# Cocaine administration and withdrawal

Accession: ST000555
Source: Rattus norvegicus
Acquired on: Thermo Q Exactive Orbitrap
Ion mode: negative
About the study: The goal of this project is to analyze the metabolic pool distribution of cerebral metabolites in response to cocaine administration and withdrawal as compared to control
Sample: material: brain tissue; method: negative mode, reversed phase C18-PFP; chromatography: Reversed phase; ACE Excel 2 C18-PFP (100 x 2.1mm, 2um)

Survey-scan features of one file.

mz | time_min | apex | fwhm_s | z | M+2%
476.2 | 3.34 | 9.2e3 | 3 | 1 | -
243.2 | 3.34 | 8.5e3 | 3 | - | -
780.4 | 3.34 | 8.3e3 | 2 | - | -
240.1 | 3.34 | 6.2e3 | 2 | - | -
899.6 | 3.36 | 1.7e4 | 3 | - | -
995.2 | 3.36 | 1.1e4 | 3 | - | -
314.2 | 3.36 | 8.4e3 | 2 | - | -
405.3 | 3.36 | 7.1e3 | 2 | 1 | -
910.6 | 3.36 | 6.9e3 | 3 | 1 | -
359.2 | 3.36 | 6.9e3 | 3 | - | -
719.2 | 3.36 | 5.7e3 | 4 | - | -
350.2 | 3.37 | 3.2e4 | 2 | 1 | 9
304.1 | 3.37 | 2.7e4 | 2 | 1 | -
867.6 | 3.37 | 1.4e4 | 3 | 1 | -
796.8 | 3.38 | 1.6e4 | 4 | 1 | -
431.2 | 3.39 | 2.3e4 | 2 | 1 | 20
956.9 | 3.39 | 5.9e3 | 4 | - | -
190.1 | 3.40 | 2.6e4 | 2 | 1 | -
292.1 | 3.40 | 1.6e4 | 2 | 1 | 15
460.2 | 3.40 | 1.2e4 | 2 | 1 | -
987.9 | 3.40 | 6.9e3 | 2 | - | -
723.4 | 3.40 | 5.8e3 | 2 | - | -
322.2 | 3.40 | 8.0e3 | 2 | 1 | -
966.7 | 3.40 | 7.1e3 | 5 | - | -
946.2 | 3.41 | 2.0e4 | 4 | 1 | -
932.2 | 3.41 | 8.3e3 | 4 | 1 | -
488.2 | 3.41 | 7.9e3 | 2 | 1 | -
966.5 | 3.41 | 7.5e3 | 5 | 1 | -
605.2 | 3.42 | 8.8e3 | 3 | 1 | 26
787.6 | 3.43 | 1.4e4 | 4 | 1 | -
857.8 | 3.43 | 5.8e3 | 3 | - | -
487.3 | 3.43 | 5.7e3 | 2 | - | -
281.2 | 3.44 | 1.5e4 | 3 | 1 | -
783.3 | 3.44 | 1.0e4 | 4 | 1 | -
899.3 | 3.44 | 9.4e3 | 3 | - | -
774.7 | 3.44 | 6.1e3 | 1 | - | -
673.7 | 3.44 | 6.0e3 | 3 | 1 | -
371.2 | 3.44 | 5.9e3 | 3 | - | -
201.0 | 3.44 | 5.9e3 | 2 | - | -
324.2 | 3.45 | 1.4e4 | 2 | 1 | -
853.4 | 3.45 | 5.9e3 | 3 | - | -
752.3 | 3.45 | 1.9e4 | 4 | 1 | -
851.1 | 3.45 | 1.0e4 | 3 | - | -
996.3 | 3.45 | 7.8e3 | 2 | 1 | -
809.5 | 3.45 | 7.4e3 | 3 | 1 | 29
939.2 | 3.45 | 5.8e3 | 2 | - | -
936.5 | 3.46 | 2.7e4 | 3 | - | -
906.1 | 3.46 | 2.5e4 | 3 | - | -
659.7 | 3.46 | 1.5e4 | 2 | - | -
947.9 | 3.46 | 1.3e4 | 2 | 1 | -
908.3 | 3.46 | 7.9e3 | 2 | 1 | 28
634.6 | 3.46 | 7.4e3 | 2 | - | -
993.7 | 3.46 | 5.7e3 | 7 | - | -
904.8 | 3.46 | 5.6e3 | 3 | - | -
824.8 | 3.47 | 2.4e4 | 3 | 1 | -
978.7 | 3.47 | 2.1e4 | 2 | 1 | 24
926.2 | 3.47 | 1.6e4 | 3 | - | -
894.0 | 3.47 | 1.3e4 | 5 | - | -
381.4 | 3.47 | 1.2e4 | 3 | 1 | -
989.7 | 3.47 | 9.4e3 | 3 | 1 | -
926.8 | 3.47 | 6.6e3 | 2 | - | -
905.2 | 3.47 | 5.9e3 | 4 | - | -
850.3 | 3.48 | 1.4e4 | 7 | - | -
979.2 | 3.48 | 1.2e4 | 3 | 1 | -
969.5 | 3.48 | 8.6e3 | 3 | 1 | -
698.4 | 3.48 | 7.7e3 | 3 | - | -
865.5 | 3.48 | 7.5e3 | 2 | - | -
981.4 | 3.48 | 6.3e3 | 2 | - | -
917.0 | 3.48 | 6.2e3 | 2 | - | -
129.1 | 3.48 | 6.1e3 | 6 | - | -
763.3 | 3.48 | 5.6e3 | 3 | - | -
386.3 | 3.49 | 1.2e4 | 2 | 1 | -
792.1 | 3.49 | 1.0e4 | 3 | - | -
931.7 | 3.49 | 7.1e3 | 3 | - | -
329.2 | 3.50 | 3.4e4 | 2 | 1 | -
727.1 | 3.50 | 1.3e4 | 4 | 1 | -
938.6 | 3.50 | 9.9e3 | 2 | 1 | -
759.1 | 3.50 | 9.0e3 | 3 | 1 | -
907.4 | 3.50 | 8.5e3 | 6 | - | -
195.1 | 3.51 | 1.2e4 | 4 | 1 | -
801.7 | 3.51 | 8.9e3 | 4 | - | -
144.0 | 3.51 | 7.2e3 | 2 | - | -
323.1 | 3.51 | 6.1e3 | 3 | - | -
946.0 | 3.52 | 9.9e3 | 2 | - | -
849.2 | 3.52 | 6.7e3 | 3 | - | -
167.0 | 3.52 | 6.0e3 | 4 | - | -
679.5 | 3.53 | 6.8e3 | 2 | - | -
239.0 | 3.53 | 6.8e3 | 4 | 1 | -
372.3 | 3.53 | 6.2e3 | 3 | - | -
722.7 | 3.53 | 5.8e3 | 4 | - | -
872.9 | 3.54 | 1.6e4 | 3 | 1 | -
708.5 | 3.54 | 2.2e4 | 2 | - | -
375.2 | 3.54 | 1.3e4 | 2 | 1 | -
872.6 | 3.54 | 1.1e4 | 2 | - | -
873.4 | 3.54 | 9.9e3 | 3 | - | -
738.8 | 3.54 | 5.7e3 | 4 | - | -
922.7 | 3.54 | 5.7e3 | 4 | 1 | -
921.6 | 3.54 | 5.7e3 | 4 | - | -
922.3 | 3.55 | 1.8e4 | 3 | 1 | -
377.2 | 3.55 | 5.9e3 | 3 | 1 | -
900.8 | 3.56 | 1.5e4 | 2 | - | -
718.9 | 3.56 | 8.8e3 | 3 | - | -
360.1 | 3.56 | 7.8e3 | 2 | - | -
958.7 | 3.56 | 6.4e3 | 3 | - | -
159.1 | 3.57 | 7.0e3 | 3 | - | -
748.1 | 3.58 | 2.9e4 | 2 | 1 | -
997.3 | 3.58 | 9.6e3 | 3 | - | -
598.3 | 3.59 | 2.6e4 | 3 | - | -
892.8 | 3.59 | 8.0e3 | 3 | 1 | -
798.8 | 3.60 | 4.0e4 | 2 | - | -
639.0 | 3.60 | 1.7e4 | 3 | - | -
527.0 | 3.62 | 2.5e4 | 3 | 1 | -
457.2 | 3.62 | 1.0e4 | 2 | 1 | -
473.4 | 3.62 | 9.9e3 | 2 | 1 | -
489.4 | 3.62 | 8.7e3 | 2 | 1 | 19
885.3 | 3.62 | 6.5e3 | 2 | 1 | -
487.4 | 3.63 | 2.1e4 | 2 | 1 | -
865.9 | 3.63 | 2.1e4 | 2 | 1 | 12
777.2 | 3.63 | 1.0e4 | 2 | 1 | -
582.6 | 3.63 | 6.9e3 | 3 | - | -
908.8 | 3.63 | 6.8e3 | 3 | - | -
865.3 | 3.63 | 3.2e4 | 3 | - | -
823.0 | 3.64 | 1.2e4 | 3 | - | -
816.3 | 3.64 | 8.4e3 | 3 | 1 | -
898.3 | 3.66 | 7.1e3 | 2 | - | -
410.3 | 3.67 | 4.1e4 | 2 | 1 | -
243.2 | 3.67 | 1.2e4 | 2 | 1 | -
271.1 | 3.67 | 8.8e3 | 2 | - | -
828.2 | 3.67 | 7.9e3 | 2 | - | -
336.2 | 3.67 | 6.1e3 | 3 | - | -
942.7 | 3.68 | 5.7e3 | 2 | 1 | -
903.5 | 3.68 | 1.6e4 | 2 | 1 | -
428.3 | 3.68 | 1.1e4 | 5 | - | -
927.7 | 3.68 | 7.3e3 | 2 | - | -
933.6 | 3.69 | 4.0e4 | 3 | - | -
937.8 | 3.69 | 7.1e3 | 4 | 1 | -
939.4 | 3.69 | 6.2e3 | 4 | - | -
986.5 | 3.69 | 5.8e3 | 3 | - | -
934.3 | 3.70 | 5.3e4 | 3 | 1 | 11
944.8 | 3.70 | 1.8e4 | 3 | 1 | -
430.3 | 3.70 | 7.8e3 | 4 | 1 | -
197.1 | 3.70 | 6.9e3 | 3 | - | -
408.3 | 3.70 | 6.0e3 | 2 | 1 | -
405.2 | 3.71 | 2.5e4 | 4 | 1 | -
143.1 | 3.71 | 1.8e4 | 3 | - | -
486.4 | 3.71 | 6.6e3 | 2 | - | -
694.7 | 3.72 | 3.5e4 | 2 | - | -
969.2 | 3.72 | 2.8e4 | 3 | - | -
581.2 | 3.72 | 2.0e4 | 3 | 1 | -
869.4 | 3.72 | 6.2e3 | 2 | - | -
621.9 | 3.73 | 1.7e4 | 2 | - | -
745.2 | 3.73 | 1.6e4 | 2 | 1 | -
374.3 | 3.73 | 6.7e3 | 3 | - | -
777.6 | 3.73 | 3.3e4 | 2 | - | -
993.7 | 3.73 | 9.3e3 | 4 | 1 | -
806.2 | 3.74 | 3.4e4 | 2 | - | -
879.3 | 3.74 | 1.4e4 | 3 | 1 | -
463.4 | 3.74 | 5.8e3 | 2 | - | -
257.2 | 3.75 | 4.1e4 | 2 | 1 | -
905.3 | 3.75 | 1.0e4 | 2 | 1 | -
283.2 | 3.75 | 7.5e3 | 3 | - | -
755.2 | 3.76 | 1.8e4 | 2 | 1 | -
751.5 | 3.77 | 1.4e4 | 3 | - | -
601.2 | 3.77 | 1.3e4 | 2 | - | -
947.7 | 3.77 | 1.0e4 | 3 | 1 | -
241.2 | 3.77 | 2.5e4 | 2 | 1 | -
802.1 | 3.78 | 1.4e4 | 2 | 1 | -
230.2 | 3.78 | 8.0e3 | 2 | - | -
992.7 | 3.78 | 6.3e3 | 2 | - | -
460.3 | 3.78 | 6.1e3 | 3 | - | -
641.5 | 3.79 | 1.1e4 | 3 | - | -
198.1 | 3.79 | 5.7e3 | 3 | - | -
820.4 | 3.80 | 2.1e4 | 4 | 1 | -
985.3 | 3.80 | 1.7e4 | 3 | - | -
984.5 | 3.80 | 1.2e4 | 3 | - | -
111.1 | 3.80 | 5.8e3 | 8 | - | -
819.9 | 3.81 | 1.1e4 | 4 | - | -
780.0 | 3.81 | 1.1e4 | 2 | 1 | -
830.7 | 3.81 | 1.1e4 | 2 | 1 | -
491.6 | 3.81 | 7.2e3 | 2 | - | -
597.2 | 3.81 | 7.1e3 | 3 | 1 | -
969.3 | 3.82 | 1.4e4 | 2 | 1 | -
764.7 | 3.82 | 5.7e3 | 1 | - | -
994.1 | 3.82 | 5.7e3 | 4 | 1 | -
888.1 | 3.83 | 2.2e4 | 4 | 1 | -
610.8 | 3.83 | 9.4e3 | 2 | - | -
532.5 | 3.84 | 1.3e4 | 2 | 1 | -
632.6 | 3.84 | 6.9e3 | 3 | - | -
987.7 | 3.85 | 3.9e4 | 3 | 1 | -
281.2 | 3.85 | 1.7e4 | 3 | 1 | -
887.4 | 3.85 | 1.2e4 | 5 | - | -
601.4 | 3.85 | 6.9e3 | 3 | 1 | -
999.7 | 3.86 | 1.7e4 | 2 | - | -
494.2 | 3.86 | 1.1e4 | 2 | 1 | -
987.3 | 3.87 | 2.1e4 | 5 | - | -
364.2 | 3.87 | 1.7e4 | 3 | 1 | -
998.7 | 3.87 | 1.5e4 | 4 | - | -
989.2 | 3.87 | 1.1e4 | 4 | - | -
249.1 | 3.87 | 6.2e3 | 3 | - | -
762.5 | 3.88 | 3.3e4 | 2 | - | -
610.0 | 3.88 | 3.1e4 | 3 | - | -
748.8 | 3.88 | 9.4e3 | 4 | 1 | 13
860.5 | 3.88 | 6.8e3 | 3 | - | -
940.8 | 3.88 | 6.7e3 | 2 | - | -
346.2 | 3.88 | 1.6e4 | 2 | 1 | -
363.1 | 3.88 | 8.4e3 | 2 | - | -
570.2 | 3.88 | 8.2e3 | 2 | 1 | -
477.4 | 3.89 | 3.1e4 | 2 | 1 | 15
813.5 | 3.89 | 2.2e4 | 3 | - | -
650.6 | 3.89 | 1.8e4 | 2 | - | -
499.2 | 3.89 | 8.6e3 | 2 | 1 | -
430.4 | 3.90 | 1.4e4 | 2 | 1 | -
493.3 | 3.90 | 6.9e3 | 2 | - | -
814.0 | 3.90 | 6.8e3 | 3 | - | -
994.7 | 3.91 | 1.5e4 | 4 | 1 | 26
698.2 | 3.92 | 1.1e4 | 3 | - | -
995.0 | 3.92 | 1.1e4 | 3 | 1 | -
938.8 | 3.92 | 6.3e3 | 2 | 1 | -
647.6 | 3.92 | 2.0e4 | 2 | 1 | -
614.6 | 3.92 | 8.3e3 | 3 | - | -
373.3 | 3.92 | 8.1e3 | 3 | - | -
961.3 | 3.92 | 7.8e3 | 2 | - | -
350.3 | 3.92 | 6.9e3 | 2 | - | -
863.8 | 3.93 | 3.0e4 | 2 | 1 | -
586.3 | 3.93 | 9.9e3 | 4 | - | -
592.5 | 3.93 | 8.6e3 | 3 | 1 | -
809.4 | 3.93 | 8.5e3 | 5 | - | -
897.2 | 3.93 | 6.2e3 | 3 | - | -
852.9 | 3.94 | 1.4e4 | 2 | 1 | -
483.2 | 3.94 | 1.2e4 | 2 | 1 | -
781.7 | 3.94 | 1.1e4 | 2 | 1 | -
692.4 | 3.94 | 1.0e4 | 2 | 1 | -
639.4 | 3.95 | 2.6e4 | 3 | - | -
637.1 | 3.95 | 7.7e3 | 3 | - | -
544.1 | 3.96 | 4.9e4 | 2 | - | -
849.4 | 3.96 | 1.2e4 | 2 | - | -
738.8 | 3.96 | 7.1e3 | 1 | - | -
974.8 | 3.97 | 2.8e4 | 2 | 1 | -
787.3 | 3.97 | 5.7e3 | 4 | - | -
731.1 | 3.97 | 4.2e4 | 2 | 1 | -
584.7 | 3.97 | 1.9e4 | 2 | 1 | -
980.7 | 3.97 | 1.5e4 | 4 | 1 | -
265.1 | 3.97 | 1.5e4 | 2 | 1 | 25
242.2 | 3.98 | 1.2e4 | 3 | - | -
274.2 | 3.99 | 1.2e4 | 2 | 1 | -
403.4 | 4.00 | 5.9e3 | 2 | - | -
444.3 | 4.01 | 1.4e4 | 2 | 1 | -
896.1 | 4.01 | 1.2e4 | 2 | - | -
298.2 | 4.01 | 1.2e4 | 2 | - | -
646.9 | 4.01 | 1.2e4 | 3 | - | -
862.7 | 4.01 | 1.2e4 | 2 | - | -
333.2 | 4.02 | 9.8e3 | 3 | - | -
807.2 | 4.02 | 8.4e3 | 3 | - | -
458.3 | 4.02 | 7.6e3 | 5 | - | -
697.8 | 4.02 | 7.4e3 | 3 | - | -
766.4 | 4.03 | 4.5e4 | 2 | - | -
930.5 | 4.03 | 2.4e4 | 2 | 1 | -
574.6 | 4.03 | 1.8e4 | 2 | - | -
392.2 | 4.03 | 8.2e3 | 3 | - | -
282.2 | 4.04 | 6.4e3 | 2 | - | -
791.2 | 4.04 | 6.2e3 | 5 | 1 | -
442.3 | 4.05 | 1.8e4 | 2 | 1 | -
794.5 | 4.05 | 1.5e4 | 3 | - | -
568.1 | 4.05 | 8.3e3 | 2 | - | -
939.5 | 4.05 | 7.4e3 | 3 | - | -
332.1 | 4.06 | 3.5e4 | 2 | - | -
757.8 | 4.06 | 8.7e3 | 5 | - | -
795.1 | 4.06 | 6.8e3 | 3 | - | -
297.3 | 4.06 | 6.5e3 | 3 | - | -
845.2 | 4.07 | 7.5e3 | 2 | - | -
618.4 | 4.07 | 6.3e3 | 4 | - | -
733.8 | 4.08 | 1.5e4 | 1 | - | -
827.6 | 4.08 | 1.0e4 | 2 | - | -
253.1 | 4.08 | 9.1e3 | 3 | - | -
978.5 | 4.08 | 1.4e4 | 4 | - | -
754.6 | 4.08 | 1.2e4 | 3 | 1 | -
738.8 | 4.08 | 7.4e3 | 3 | - | -
941.2 | 4.08 | 7.4e3 | 4 | - | -
155.2 | 4.09 | 1.9e4 | 2 | - | -
410.3 | 4.09 | 7.1e3 | 3 | - | -
271.2 | 4.10 | 1.9e4 | 2 | - | -
829.1 | 4.10 | 9.9e3 | 3 | - | -
984.4 | 4.10 | 9.8e3 | 3 | 1 | -
920.7 | 4.10 | 5.7e3 | 3 | - | -
552.2 | 4.11 | 9.8e3 | 2 | - | -
614.9 | 4.11 | 8.4e3 | 4 | - | -
637.2 | 4.11 | 6.1e3 | 3 | - | -
531.3 | 4.11 | 3.3e4 | 3 | 1 | 15
706.0 | 4.11 | 1.7e4 | 2 | 1 | -
773.8 | 4.11 | 1.1e4 | 3 | - | -
401.3 | 4.11 | 8.6e3 | 3 | 1 | -
592.7 | 4.11 | 8.6e3 | 3 | - | -
735.7 | 4.11 | 8.2e3 | 3 | - | -
321.2 | 4.11 | 8.0e3 | 2 | 1 | -
200.2 | 4.11 | 7.7e3 | 2 | - | -
525.3 | 4.11 | 6.6e3 | 4 | 1 | -
571.2 | 4.12 | 5.7e3 | 3 | - | -
141.2 | 4.13 | 1.7e4 | 2 | - | -
930.1 | 4.13 | 1.3e4 | 2 | 1 | -
443.6 | 4.13 | 1.0e4 | 3 | - | -
839.6 | 4.13 | 8.6e3 | 4 | - | -
767.4 | 4.13 | 8.1e3 | 4 | - | -
772.0 | 4.13 | 6.6e3 | 3 | - | -
580.3 | 4.13 | 6.5e3 | 3 | - | -
815.3 | 4.13 | 6.4e3 | 3 | - | -
762.1 | 4.13 | 5.7e3 | 2 | - | -
700.8 | 4.14 | 3.6e4 | 3 | 1 | -
274.1 | 4.14 | 2.8e4 | 2 | 1 | -
594.3 | 4.14 | 2.3e4 | 2 | 1 | -
442.3 | 4.14 | 2.1e4 | 2 | - | -
629.0 | 4.14 | 1.1e4 | 3 | - | -
145.0 | 4.14 | 1.1e4 | 7 | - | -
305.3 | 4.14 | 8.7e3 | 2 | 1 | -
785.6 | 4.14 | 8.4e3 | 2 | - | -
544.3 | 4.14 | 7.8e3 | 2 | 1 | -
355.3 | 4.14 | 6.5e3 | 2 | - | -
681.7 | 4.14 | 1.8e4 | 2 | - | -
616.3 | 4.14 | 9.1e3 | 2 | 1 | -
294.1 | 4.14 | 6.8e3 | 3 | - | -
469.3 | 4.14 | 6.3e3 | 4 | 1 | -
768.5 | 4.15 | 1.9e4 | 3 | 1 | -
886.5 | 4.15 | 7.1e3 | 3 | - | -
804.4 | 4.15 | 6.8e3 | 2 | 1 | -
950.7 | 4.15 | 6.0e3 | 2 | 1 | -
410.2 | 4.16 | 4.5e4 | 2 | 1 | -
749.9 | 4.16 | 6.2e3 | 2 | - | -
127.1 | 4.17 | 9.9e3 | 2 | - | -
466.3 | 4.18 | 1.8e4 | 2 | 1 | -
528.4 | 4.18 | 7.4e3 | 4 | 1 | -
549.7 | 4.18 | 7.4e3 | 2 | - | -
589.3 | 4.18 | 9.7e3 | 2 | 1 | -
502.4 | 4.18 | 6.0e3 | 3 | - | -
791.4 | 4.19 | 1.8e4 | 5 | 1 | 17
314.3 | 4.19 | 8.5e3 | 3 | - | -
791.2 | 4.20 | 1.8e4 | 3 | 1 | 17
412.4 | 4.20 | 7.8e3 | 3 | - | -
471.4 | 4.21 | 4.0e4 | 3 | 1 | -
493.3 | 4.21 | 1.2e4 | 3 | - | -
535.5 | 4.21 | 8.7e3 | 3 | - | -
228.7 | 4.21 | 5.9e3 | 4 | - | -
385.1 | 4.22 | 1.9e4 | 2 | 1 | -
235.2 | 4.22 | 9.1e3 | 2 | - | -
257.2 | 4.22 | 8.9e3 | 2 | - | -
446.3 | 4.22 | 4.9e4 | 2 | 1 | 10
468.4 | 4.22 | 8.9e3 | 2 | - | -
350.2 | 4.22 | 6.3e3 | 2 | - | -
327.2 | 4.22 | 6.2e3 | 2 | - | -
681.8 | 4.23 | 8.4e3 | 3 | - | -
307.2 | 4.23 | 7.0e3 | 2 | 1 | -
596.3 | 4.24 | 7.6e3 | 4 | 1 | -
436.3 | 4.25 | 9.0e3 | 3 | - | -
206.8 | 4.25 | 8.7e3 | 3 | - | -
224.2 | 4.26 | 7.0e3 | 2 | - | -
437.3 | 4.26 | 6.3e3 | 5 | - | -
720.1 | 4.26 | 6.1e3 | 3 | 1 | -
804.0 | 4.26 | 2.8e4 | 2 | 1 | 10
603.1 | 4.26 | 2.1e4 | 2 | - | -
413.2 | 4.26 | 1.6e4 | 2 | - | -
602.4 | 4.27 | 7.7e3 | 3 | - | -
987.3 | 4.28 | 1.3e4 | 3 | 1 | -
281.2 | 4.29 | 3.6e4 | 2 | 1 | -
357.2 | 4.29 | 3.1e4 | 2 | 1 | -
986.7 | 4.29 | 1.7e4 | 1 | 1 | -
431.3 | 4.29 | 1.6e4 | 2 | 1 | -
379.3 | 4.29 | 8.1e3 | 2 | 1 | -
549.4 | 4.31 | 3.8e4 | 2 | 1 | 11
471.4 | 4.32 | 1.2e4 | 2 | 1 | -
347.3 | 4.32 | 1.1e4 | 2 | 1 | -
299.2 | 4.33 | 5.7e3 | 4 | - | -
487.3 | 4.34 | 1.2e4 | 2 | - | -
404.4 | 4.34 | 8.0e3 | 2 | - | -
314.1 | 4.34 | 1.2e4 | 3 | 1 | -
414.4 | 4.35 | 1.4e4 | 3 | 1 | -
410.2 | 4.35 | 1.2e4 | 4 | - | -
423.3 | 4.35 | 1.0e4 | 3 | 1 | -
227.2 | 4.35 | 9.8e3 | 6 | - | -
477.3 | 4.35 | 5.9e3 | 4 | - | -
397.3 | 4.35 | 5.8e3 | 2 | 1 | -
329.3 | 4.36 | 7.9e3 | 3 | - | -
334.6 | 4.36 | 5.9e3 | 4 | - | -
744.9 | 4.37 | 2.1e4 | 2 | 1 | -
226.1 | 4.38 | 1.4e4 | 1 | - | -
252.0 | 4.38 | 1.3e4 | 3 | - | -
242.1 | 4.38 | 9.8e3 | 3 | - | -
351.3 | 4.38 | 9.0e3 | 3 | 1 | -
229.1 | 4.39 | 1.7e4 | 2 | 1 | -
357.3 | 4.39 | 6.7e3 | 2 | - | -
307.2 | 4.40 | 4.2e4 | 2 | 1 | -
142.1 | 4.40 | 4.0e4 | 2 | - | -
391.1 | 4.40 | 1.5e4 | 2 | 1 | -
413.2 | 4.40 | 1.2e4 | 2 | - | -
206.1 | 4.40 | 7.8e3 | 2 | - | -
496.5 | 4.40 | 6.9e3 | 3 | - | -
365.2 | 4.40 | 5.7e3 | 2 | - | -
313.0 | 4.41 | 6.8e3 | 2 | - | -
390.5 | 4.41 | 6.6e3 | 2 | - | -
331.2 | 4.41 | 2.5e4 | 2 | 1 | -
297.3 | 4.42 | 1.4e4 | 2 | 1 | -
346.0 | 4.42 | 1.2e4 | 2 | - | -
330.2 | 4.42 | 6.9e3 | 2 | - | -
